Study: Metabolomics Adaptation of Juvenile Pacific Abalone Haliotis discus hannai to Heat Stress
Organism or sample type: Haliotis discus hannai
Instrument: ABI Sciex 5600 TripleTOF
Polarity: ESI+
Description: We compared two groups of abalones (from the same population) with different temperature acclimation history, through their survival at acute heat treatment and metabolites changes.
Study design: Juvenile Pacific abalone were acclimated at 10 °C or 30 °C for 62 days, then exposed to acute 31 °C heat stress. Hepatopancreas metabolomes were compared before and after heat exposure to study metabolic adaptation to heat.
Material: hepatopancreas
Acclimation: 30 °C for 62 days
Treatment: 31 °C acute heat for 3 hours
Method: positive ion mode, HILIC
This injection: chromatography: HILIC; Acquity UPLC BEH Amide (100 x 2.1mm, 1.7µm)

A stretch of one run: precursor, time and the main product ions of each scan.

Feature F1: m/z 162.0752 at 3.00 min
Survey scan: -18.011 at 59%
41.0425,0.33 42.0388,0.29 43.0580,1.00 44.0168,0.29
53.0314,0.29 58.9558,0.29 60.0561,0.29 67.0391,0.29
71.0816,0.29 79.0324,0.67 80.0602,0.29 80.9984,0.29
83.0512,0.29 84.0505,0.33 100.0751,0.33 109.1055,0.29
110.0675,0.29 111.0531,0.29 118.0719,0.29 120.0684,0.29
121.0605,0.29 128.0626,0.29 144.0537,0.29 147.0835,0.29
162.0749,0.33

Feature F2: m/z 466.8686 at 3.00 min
58.0679,0.05 60.0844,0.06 86.1010,0.13 104.1073,0.73
105.1091,0.32 124.9992,0.13 147.0613,0.05 157.0445,0.05
184.0785,1.00 185.0732,0.19 258.1082,0.06 277.1517,0.05
283.2203,0.06 284.2310,0.13 287.0883,0.05 290.0866,0.05
290.2709,0.13 291.2774,0.06 301.0521,0.05 310.0372,0.05
322.1792,0.05 323.2319,0.05 324.2078,0.05 341.0085,0.13
355.0648,0.05 359.0265,0.05 382.2083,0.13 383.1071,0.05
386.1000,0.05 386.2961,0.05 386.8238,0.05 390.2114,0.05
398.2778,0.05 448.2784,0.06 449.2876,0.13 462.1840,0.06

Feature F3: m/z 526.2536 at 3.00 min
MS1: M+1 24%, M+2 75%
104.1102,0.63 184.0747,1.00 285.2412,0.07 450.2919,0.21
468.3067,0.77

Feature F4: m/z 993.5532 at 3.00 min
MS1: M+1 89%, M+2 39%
468.2976,0.09 935.5962,1.00 993.5486,0.11

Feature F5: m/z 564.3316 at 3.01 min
86.1023,0.06 89.0626,0.05 104.1116,0.24 130.0661,0.05
140.0725,0.05 141.1256,0.05 154.0423,0.05 169.0540,0.05
172.0343,0.05 184.0785,1.00 184.8572,0.05 185.0789,0.12
262.0605,0.12 410.9893,0.06 413.2058,0.05 414.2462,0.05
423.1659,0.05 440.2310,0.05 442.0520,0.05 444.1967,0.05
448.2397,0.05 455.5015,0.05 458.2108,0.05 466.0833,0.05
466.1895,0.05 466.4747,0.05 467.3067,0.05 468.2976,0.05
469.2499,0.06 473.5121,0.05 503.1935,0.06 505.2035,0.06
528.2656,0.06 546.1561,0.06 546.2744,0.35 546.4156,0.06

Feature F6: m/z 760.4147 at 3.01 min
184.0747,0.08 197.0427,0.05 200.1061,0.05 281.0558,0.08
358.1750,0.05 410.9836,0.05 445.2102,0.05 483.2181,0.05
505.0993,0.05 522.2302,0.05 540.2575,0.10 542.2027,0.05
543.2110,0.05 558.2752,0.16 561.1942,0.05 562.2167,0.10
563.2101,0.05 564.2110,0.08 564.3612,0.08 586.2147,0.18
587.2189,0.39 588.2307,0.05 589.2332,0.16 643.3560,0.05
653.3497,0.08 671.3454,0.21 700.2283,0.05 742.2504,1.00
760.4194,0.57

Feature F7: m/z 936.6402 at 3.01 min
104.1116,0.06 184.0804,0.06 468.3006,1.00 469.3108,0.45
571.3835,0.12 572.4219,0.06 933.6887,0.06 935.0031,0.06

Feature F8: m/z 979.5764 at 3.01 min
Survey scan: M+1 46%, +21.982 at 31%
339.2850,0.05 468.3097,0.05 469.3016,0.08 480.2942,0.36
482.2610,0.06 500.2787,0.68 936.6066,1.00 979.5657,0.06

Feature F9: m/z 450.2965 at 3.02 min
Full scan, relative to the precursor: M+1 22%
46.0680,0.03 81.0756,0.03 85.0287,0.07 86.1011,0.17
95.0880,0.03 124.9978,0.03 135.0182,0.03 137.1345,0.14
144.1264,0.03 154.0181,0.03 155.1485,0.03 157.0446,0.03
163.0192,0.07 171.1068,0.03 172.1045,0.03 181.0257,0.03
184.0863,0.03 185.1728,0.03 224.1389,0.03 255.2245,0.03
279.1699,0.03 280.2039,0.03 281.1268,0.03 283.1828,0.03
287.1576,0.03 294.1748,0.03 295.1397,0.03 297.0887,0.03
309.2289,0.03 340.1660,0.03 358.1408,0.03 358.2605,0.07
391.2201,0.14 432.1196,0.03 432.3211,0.03 450.2954,1.00

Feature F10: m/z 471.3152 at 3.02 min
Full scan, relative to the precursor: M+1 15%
60.0823,0.09 70.0712,0.04 72.0792,0.04 86.1011,0.09
104.1103,0.93 105.1136,0.22 106.1129,0.18 124.9993,0.04
137.0407,0.09 166.0601,0.04 169.0633,0.04 180.0872,0.04
184.0730,1.00 185.0734,0.27 186.0803,0.47 187.0823,0.18
198.1550,0.04 201.1274,0.09 210.1527,0.09 226.1336,0.04
227.1724,0.04 229.1613,0.04 240.1040,0.04 241.1198,0.04
255.1527,0.04 260.1126,0.04 285.2415,0.09 288.2397,0.04
290.1133,0.04 336.2301,0.09 337.2100,0.09 341.0088,0.09
382.1949,0.09 436.3275,0.18 453.3032,0.26 454.3540,0.68

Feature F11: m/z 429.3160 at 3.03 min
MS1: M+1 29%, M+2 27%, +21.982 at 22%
59.0627,0.45 86.1011,0.06 100.1118,0.06 128.0723,0.09
140.0710,0.06 182.1524,0.12 209.1659,0.09 210.1487,1.00
227.1766,0.26 228.1583,0.09 244.2020,0.30 336.2275,0.14
337.2151,0.45 353.2563,0.06 354.2421,0.47 371.2578,0.38
393.2183,0.06 429.3110,0.06

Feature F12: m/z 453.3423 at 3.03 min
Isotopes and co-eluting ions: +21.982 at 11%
100.1132,0.02 209.1638,0.07 210.1507,0.08 226.1885,0.05
227.1787,0.02 326.2838,0.03 336.2224,0.08 435.3300,0.39
453.3421,1.00

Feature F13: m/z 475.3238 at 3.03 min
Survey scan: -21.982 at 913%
86.0972,0.01 104.1060,0.07 157.0429,0.01 184.0730,0.10
186.0880,0.01 245.0966,0.01 249.1546,0.02 265.0974,0.01
283.2277,0.01 292.0625,0.01 294.1965,0.01 295.0866,0.01
296.1739,0.01 297.1541,0.01 299.2119,0.01 303.1480,0.01
305.0914,0.01 311.1371,0.01 312.0450,0.01 321.1789,0.01
324.8081,0.01 325.1222,0.01 325.2768,0.02 327.0940,0.01
328.2005,0.01 328.8271,0.01 331.0938,0.01 333.9587,0.01
334.2489,0.01 336.2765,0.01 337.1816,0.01 340.9413,0.01
448.2907,0.02 457.1981,0.01 466.2749,0.05 475.3215,1.00

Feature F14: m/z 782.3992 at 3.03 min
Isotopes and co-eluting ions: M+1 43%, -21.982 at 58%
104.1118,0.18 115.0182,0.15 132.1015,0.15 164.0544,0.15
232.0700,0.15 407.2917,0.18 447.1727,0.18 476.2656,0.18
506.4082,1.00 580.1713,0.18 581.2211,0.35 589.2201,0.15
593.4883,0.15 594.3239,0.15 599.2708,0.15 607.2540,0.15
611.6495,0.15 620.2219,0.15 629.2593,0.15 636.7086,0.15
639.2499,0.15 640.2416,0.15 641.2696,0.15 660.8827,0.15
661.1826,0.15 664.2503,0.15 664.8263,0.15 665.1778,0.15
681.8403,0.15 685.1835,0.15 699.1919,0.18 738.3779,0.18
755.4257,0.35 764.2885,0.53 765.2873,0.18 779.8798,0.18

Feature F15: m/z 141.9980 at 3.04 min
44.0523,0.81 62.0080,1.00

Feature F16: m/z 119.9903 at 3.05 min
41.0381,0.33 42.0379,0.29 43.0194,1.00 45.0361,0.67
52.0212,0.33 57.0796,0.29 58.0691,0.33 61.0304,1.00
65.0352,0.33 66.0351,0.29 67.0369,0.33 68.0150,0.29
77.0402,0.33 79.0301,0.29 91.0577,0.29 92.0541,0.29
94.0467,0.33 95.0264,1.00 102.0971,0.29 103.0506,0.29
112.0507,0.33 113.0704,0.29

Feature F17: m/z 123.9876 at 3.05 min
42.0361,1.00 62.0080,0.06

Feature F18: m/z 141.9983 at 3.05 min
44.0523,0.73 62.0080,1.00

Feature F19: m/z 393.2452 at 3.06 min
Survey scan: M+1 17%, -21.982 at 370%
58.0680,0.01 59.0692,0.01 60.0812,0.02 79.0563,0.01
81.0491,0.01 85.0314,0.01 93.0721,0.01 118.0629,0.01
143.0639,0.01 144.0843,0.01 146.0715,0.01 151.0038,0.01
154.9911,0.01 157.0430,0.01 188.0755,0.01 191.9613,0.02
209.9736,0.01 234.0223,0.01 237.1238,0.01 238.1116,0.01
249.1548,0.01 266.1947,0.01 268.0136,0.01 274.1681,0.01
276.8762,0.01 280.9998,0.01 286.8817,0.01 287.0792,0.01
288.8893,0.01 316.1670,0.01 332.9376,0.01 334.1695,0.01
335.1129,0.01 375.1510,0.01 391.1425,0.01 393.2465,1.00

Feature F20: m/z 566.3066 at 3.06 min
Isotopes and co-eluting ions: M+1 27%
184.0769,1.00 566.3001,0.34

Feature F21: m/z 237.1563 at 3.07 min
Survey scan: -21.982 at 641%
42.0361,0.17 45.0163,0.17 52.0222,0.17 58.0680,0.40
59.0735,0.17 60.0463,0.17 67.0277,0.17 68.0162,0.20
69.0469,0.20 73.0525,0.20 74.9333,0.40 79.0463,0.20
80.0502,0.20 81.0554,0.17 83.0501,0.20 85.0689,0.17
93.0708,0.17 94.0671,0.17 95.0250,0.60 96.0441,0.20
97.0341,0.17 98.0013,0.17 98.9748,0.20 107.0501,0.40
110.0692,0.17 112.0566,0.20 116.9904,0.20 125.0811,0.40
139.0617,0.40 147.0718,0.20 149.0210,0.20 150.0951,0.20
157.0430,0.20 177.0733,0.20 192.0606,0.20 237.1562,1.00

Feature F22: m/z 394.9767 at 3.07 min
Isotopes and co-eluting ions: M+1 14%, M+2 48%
58.0669,0.05 59.0627,0.02 60.0834,0.02 72.0852,0.01
83.0872,0.01 85.0301,0.01 98.9831,0.01 100.0809,0.01
128.1105,0.01 157.0430,0.01 166.0548,0.01 169.1347,0.01
191.9710,0.01 193.9582,0.01 195.1008,0.01 196.1189,0.01
254.9665,0.01 255.0989,0.01 256.1010,0.01 257.0734,0.01
258.0995,0.01 264.8779,0.01 268.0941,0.01 269.1028,0.01
270.0927,0.03 271.0983,0.01 272.1034,0.01 274.9364,0.01
278.8743,0.01 282.0891,0.01 283.1002,0.01 284.1059,0.02
290.8798,0.01 299.1270,0.13 307.9035,0.02 394.9788,1.00

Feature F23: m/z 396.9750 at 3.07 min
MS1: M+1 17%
58.0691,0.02 59.0627,0.01 60.0845,0.02 81.0403,0.01
98.0584,0.02 100.0767,0.01 110.0780,0.02 126.0543,0.01
157.0447,0.02 158.0819,0.01 169.1384,0.01 193.0941,0.01
208.0699,0.01 209.1395,0.01 209.9593,0.01 210.1386,0.01
214.1276,0.01 214.9818,0.01 216.9540,0.01 218.9020,0.01
219.0974,0.01 222.1574,0.01 223.1555,0.02 229.0040,0.01
232.1150,0.01 251.1506,0.01 279.8748,0.01 280.8796,0.01
281.0633,0.03 333.1837,0.01 337.0192,0.01 338.9801,0.01
379.1873,0.01 394.9732,0.14 395.2386,0.02 396.9726,1.00

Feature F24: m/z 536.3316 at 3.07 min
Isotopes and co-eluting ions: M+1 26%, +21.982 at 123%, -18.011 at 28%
73.0501,0.04 104.1089,0.43 147.0667,0.13 184.0731,1.00
221.0863,0.11 223.0653,0.05 281.0515,0.40 299.0638,0.05
326.9569,0.07 335.2621,0.07 341.0168,0.05 415.0252,0.17
417.2325,0.04 433.2247,0.05 476.3211,0.09 477.2385,0.04
503.0997,0.05 518.3141,0.10 536.3296,0.58

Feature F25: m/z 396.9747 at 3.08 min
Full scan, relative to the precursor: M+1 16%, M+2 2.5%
58.0734,0.02 60.0834,0.05 70.0688,0.01 81.0352,0.01
84.0803,0.01 85.0288,0.24 109.1042,0.01 110.0751,0.02
123.0744,0.01 127.1167,0.01 138.0709,0.01 144.1029,0.01
157.0430,0.01 171.0628,0.04 183.1191,0.01 198.1472,0.01
211.9657,0.02 216.9416,0.01 226.1422,0.01 229.1444,0.02
232.1215,0.01 233.1224,0.01 235.2190,0.01 235.8552,0.01
236.0646,0.01 239.0970,0.01 246.0811,0.01 251.1529,0.02
265.1891,0.01 280.8843,0.02 281.0751,0.02 288.2256,0.01
292.8797,0.02 309.8991,0.01 379.1791,0.01 396.9698,1.00

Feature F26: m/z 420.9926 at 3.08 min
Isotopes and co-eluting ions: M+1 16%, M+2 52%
84.0842,0.01 85.0314,0.02 98.0987,0.01 116.1151,0.01
137.0934,0.01 150.0847,0.01 202.0632,0.01 220.0657,0.01
231.1184,0.01 232.1150,0.01 239.0231,0.01 240.9890,0.01
245.9642,0.01 247.1447,0.01 256.9720,0.01 258.0702,0.01
259.1097,0.01 260.1241,0.01 261.9722,0.01 267.1906,0.01
269.1075,0.01 277.1568,0.01 278.1730,0.01 278.8766,0.01
323.0959,0.01 324.0489,0.01 333.9948,0.01 336.1195,0.01
361.1070,0.01 375.9243,0.01 376.1614,0.01 385.1596,0.01
403.2239,0.01 418.9910,0.05 419.2183,0.01 420.9983,1.00

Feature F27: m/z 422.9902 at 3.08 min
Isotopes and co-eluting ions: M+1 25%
58.0723,0.02 59.0638,0.03 60.0583,0.02 84.0855,0.02
116.1060,0.02 145.0762,0.02 240.1303,0.02 261.0678,0.02
268.1908,0.01 278.1309,0.01 279.2076,0.01 280.8937,0.01
282.8520,0.01 291.1555,0.01 293.1852,0.01 296.9484,0.02
299.1172,0.01 302.9329,0.01 304.9639,0.01 305.1259,0.01
309.1476,0.01 312.1544,0.01 317.0171,0.01 319.0495,0.01
325.0160,0.01 327.0840,0.01 338.9698,0.01 360.7359,0.01
362.8876,0.01 375.2272,0.01 378.1509,0.02 393.2408,0.06
405.2355,0.02 420.9839,0.21 421.2261,0.02 422.9902,1.00

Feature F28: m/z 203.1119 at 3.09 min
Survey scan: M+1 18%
42.0370,0.08 59.0617,1.00 83.0001,0.92 98.9776,0.05
101.0081,0.39 111.0044,0.50 119.0192,0.05 157.1434,0.05

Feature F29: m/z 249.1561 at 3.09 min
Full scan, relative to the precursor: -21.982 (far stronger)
44.0541,0.50 55.0573,0.50 57.0233,0.50 58.0680,1.00
59.0509,0.43 69.0737,0.43 72.0816,1.00 76.9329,0.43
83.0514,1.00 84.0816,0.43 85.0327,0.43 86.1025,0.50
93.0721,0.50 100.0795,0.50 101.0052,0.50 103.0891,0.50
105.9842,0.43 110.0323,0.50 128.0389,0.50 136.0670,0.50
145.0203,0.50 153.0448,0.50 157.0430,0.50 161.0606,0.43
162.0626,0.50 168.1420,1.00 169.0068,0.43 171.0830,0.43
178.0695,1.00 179.0760,0.43 186.1149,0.50 192.0859,0.50
204.0979,0.50 213.0309,0.50 220.0845,0.50 231.0928,0.50

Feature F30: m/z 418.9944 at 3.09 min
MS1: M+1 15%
58.0648,0.01 59.0660,0.01 67.0565,0.01 69.0702,0.01
71.0865,0.01 84.0842,0.02 85.1027,0.01 86.0321,0.01
128.0835,0.01 149.0244,0.01 162.0734,0.01 167.0432,0.01
180.0477,0.01 227.0560,0.01 256.9608,0.02 277.2200,0.01
279.1607,0.01 281.0162,0.01 282.0608,0.01 286.0420,0.01
286.1537,0.01 286.9959,0.01 288.1540,0.01 295.9709,0.01
298.0367,0.01 298.9350,0.01 302.1483,0.01 303.1409,0.01
304.1056,0.01 307.8863,0.01 312.0799,0.01 313.1035,0.01
322.0561,0.01 325.1123,0.01 356.2367,0.01 418.9911,1.00

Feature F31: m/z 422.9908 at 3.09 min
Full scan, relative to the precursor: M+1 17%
58.0669,0.01 59.0628,0.01 71.0486,0.01 84.0868,0.03
183.0659,0.01 359.1469,0.01 393.2464,0.03 419.6990,0.01
420.9868,0.34 421.2291,0.04 422.9844,1.00

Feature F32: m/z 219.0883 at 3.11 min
98.9776,1.00

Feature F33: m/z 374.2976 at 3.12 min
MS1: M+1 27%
46.0671,0.05 85.0314,0.05 114.0949,0.47 170.1561,0.18
198.1493,1.00 242.1359,0.10 329.2404,0.08

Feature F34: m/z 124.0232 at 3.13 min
42.0370,1.00

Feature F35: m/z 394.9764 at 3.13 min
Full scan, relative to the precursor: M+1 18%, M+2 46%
58.0691,0.03 59.0660,0.02 60.0845,0.02 69.0750,0.02
98.9762,0.02 154.1578,0.02 157.0536,0.02 196.1742,0.02
197.1359,0.02 199.0821,0.02 237.1586,0.02 237.9535,0.02
240.8802,0.01 246.1452,0.01 260.1016,0.01 261.0407,0.01
264.1696,0.01 264.8667,0.01 265.0383,0.02 269.0984,0.01
274.1217,0.01 276.1449,0.01 278.1662,0.01 278.8909,0.01
281.2191,0.01 283.1311,0.01 287.0175,0.01 287.1770,0.02
289.1235,0.01 293.9029,0.02 332.0333,0.01 333.2097,0.01
335.8879,0.02 336.1404,0.02 359.1978,0.02 394.9763,1.00

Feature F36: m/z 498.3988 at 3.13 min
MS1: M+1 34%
285.2395,0.11 435.3365,0.16 453.3397,1.00 462.2545,0.08

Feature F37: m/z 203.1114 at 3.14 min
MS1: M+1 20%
42.0361,0.04 59.0639,0.35 83.0015,1.00 101.0095,0.55
101.9495,0.04 111.0045,0.48 139.0105,0.04

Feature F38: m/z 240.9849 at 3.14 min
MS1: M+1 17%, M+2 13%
98.9776,1.00

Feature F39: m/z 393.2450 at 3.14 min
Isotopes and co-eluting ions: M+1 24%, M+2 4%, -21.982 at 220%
85.0327,0.03 125.0969,0.01 135.0200,0.01 180.0855,0.01
181.0921,0.01 189.0849,0.01 249.1594,0.01 393.2467,1.00

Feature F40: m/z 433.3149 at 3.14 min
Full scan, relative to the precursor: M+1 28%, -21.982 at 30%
70.0677,0.07 86.0947,0.04 95.0881,0.04 104.0517,0.04
112.0864,0.04 114.1039,0.04 115.0892,0.07 116.0743,0.11
119.0867,0.04 144.0709,0.07 158.0962,0.11 161.1285,0.07
173.1350,0.04 175.1210,0.15 232.8952,0.04 249.1550,0.04
259.2117,0.11 353.1960,0.04 373.2701,0.04 374.2645,0.15
388.2605,0.04 389.3162,0.04 391.2150,0.04 392.9680,0.04
393.2467,0.93 393.8739,0.04 415.2517,0.04 416.2804,0.11
433.3157,1.00
